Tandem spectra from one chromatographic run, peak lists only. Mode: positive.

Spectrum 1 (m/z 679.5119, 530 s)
679.5118 / 19,
661.5021 / 8,
592.4239 / 5,
591.4230 / 17,
553.3987 / 7,
552.3952 / 32,
551.3915 / 100,
439.3033 / 9,
257.1003 / 12

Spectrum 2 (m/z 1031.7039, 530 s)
1031.7043 / 100,
945.6220 / 13,
944.6144 / 48,
943.6146 / 79,
903.5820 / 10,
902.5650 / 10,
901.5800 / 14,
883.5521 / 9,
871.5932 / 19,
853.5818 / 14,
813.4738 / 23,
783.4969 / 16,
755.4705 / 18,
741.4565 / 18,
739.4651 / 11,
719.4716 / 10,
717.4570 / 12,
703.4771 / 12,
701.4713 / 13,
699.4465 / 11,
643.3864 / 12,
630.3664 / 10,
629.3655 / 22,
603.3559 / 10,
589.3364 / 14,
557.3497 / 12,
405.2196 / 11,
389.2320 / 10

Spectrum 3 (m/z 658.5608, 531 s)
489.3608 / 9,
487.3441 / 10,
413.3007 / 7,
323.2586 / 8,
322.2391 / 11,
321.2414 / 32,
306.2486 / 20,
305.2475 / 67,
277.2176 / 11,
261.2222 / 22,
259.2099 / 7,
243.2131 / 27,
240.1678 / 18,
239.1650 / 100,
237.1479 / 9,
200.1382 / 25,
199.1351 / 85,
195.1273 / 8,
175.1514 / 9,
173.1229 / 8,
163.1456 / 10,
159.1155 / 7,
149.1369 / 10,
135.1206 / 7,
133.1058 / 13,
121.1068 / 8,
109.1089 / 9,
95.0929 / 13

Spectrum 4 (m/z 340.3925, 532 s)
340.3930 / 100,
338.3441 / 2

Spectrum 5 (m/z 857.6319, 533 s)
857.6371 / 100,
840.6314 / 6,
839.6216 / 6,
729.5047 / 10,
728.5015 / 43,
727.4989 / 98,
685.4827 / 5,
657.4498 / 6,
643.4403 / 8,
629.4131 / 5,
615.4043 / 15,
543.3813 / 8,
499.3621 / 5,
455.3339 / 6,
433.2049 / 12,
411.3076 / 10,
367.2806 / 7,
329.1576 / 10,
308.2688 / 5,
287.1489 / 5,
285.1347 / 5,
272.1249 / 6,
271.1496 / 5,
200.1017 / 6,
199.1354 / 6,
199.0935 / 6,
197.0809 / 4,
184.0706 / 5

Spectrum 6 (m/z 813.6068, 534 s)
813.6075 / 100,
795.5982 / 9,
683.4681 / 17,
641.4603 / 16,
613.4348 / 9,
599.4105 / 15,
585.3967 / 13,
572.3815 / 9,
571.3821 / 28,
499.3587 / 12,
455.3345 / 9,
427.3056 / 8,
411.3049 / 14,
390.1795 / 8,
389.1783 / 42,
373.1819 / 14,
369.2226 / 9,
367.2808 / 16,
329.1564 / 15,
301.1267 / 11,
285.1288 / 18,
272.1234 / 8,
257.0996 / 8,
243.1203 / 9,
241.1048 / 19,
228.0980 / 9,
197.0798 / 11,
184.0730 / 13

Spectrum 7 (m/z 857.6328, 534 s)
857.6345 / 50,
729.5055 / 10,
728.5016 / 44,
727.4968 / 100,
615.4069 / 4

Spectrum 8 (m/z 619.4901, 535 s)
619.4891 / 100,
617.4724 / 1,
558.0140 / 3,
541.0069 / 1,
540.0044 / 12,
507.3610 / 1,
477.9878 / 4,
475.9949 / 3,
457.9840 / 1,
455.9869 / 3,
415.9703 / 2,
413.9730 / 1,
393.9679 / 2,
351.9594 / 1,
331.9524 / 1,
289.9432 / 1

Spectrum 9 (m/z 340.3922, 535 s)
340.3924 / 100,
338.3402 / 2,
270.2765 / 1,
215.2193 / 1,
116.1099 / 1,
102.0979 / 2

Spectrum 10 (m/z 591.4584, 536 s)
591.4590 / 19,
574.4519 / 8,
573.4471 / 23,
504.3732 / 19,
503.3699 / 63,
465.3447 / 5,
464.3417 / 29,
463.3380 / 100,
462.3657 / 16,
461.3594 / 8,
451.3378 / 12,
421.3255 / 5,
407.3113 / 12,
393.2955 / 7,
365.2654 / 13,
352.2522 / 11,
351.2496 / 55,
293.1364 / 6,
169.0497 / 20

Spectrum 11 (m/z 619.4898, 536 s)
619.4919 / 100,
617.4769 / 4,
558.0157 / 10,
541.0067 / 3,
540.0051 / 31,
507.3657 / 3,
477.9875 / 11,
475.9909 / 6,
457.9836 / 1,
455.9847 / 5,
415.9736 / 3,
413.9735 / 4,
395.9644 / 1,
393.9688 / 6,
351.9575 / 2,
333.9478 / 1,
331.9507 / 3,
289.9434 / 1

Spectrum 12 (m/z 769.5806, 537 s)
769.5798 / 100,
751.5716 / 9,
641.4457 / 7,
640.4467 / 29,
639.4438 / 82,
597.4356 / 7,
569.3990 / 9,
555.3839 / 12,
541.3690 / 11,
528.3582 / 7,
527.3570 / 29,
455.3335 / 11,
429.2455 / 12,
411.3064 / 8,
367.2803 / 11,
346.1536 / 7,
345.1521 / 47,
339.2491 / 8,
329.1548 / 11,
323.2560 / 12,
301.1254 / 7,
285.1316 / 14,
242.1142 / 9,
241.1027 / 9,
228.0964 / 7,
213.0755 / 10,
197.0796 / 9,
184.0747 / 59

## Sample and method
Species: Trachymyrmex septentrionalis
Instrument: impact
Extract: dichloromethane-methanol 2:1
Treatment: Trichoderma sp. JKS1884
Dataset: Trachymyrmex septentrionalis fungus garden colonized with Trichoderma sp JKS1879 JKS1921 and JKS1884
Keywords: Fungus garden, Trichoderma
Accession: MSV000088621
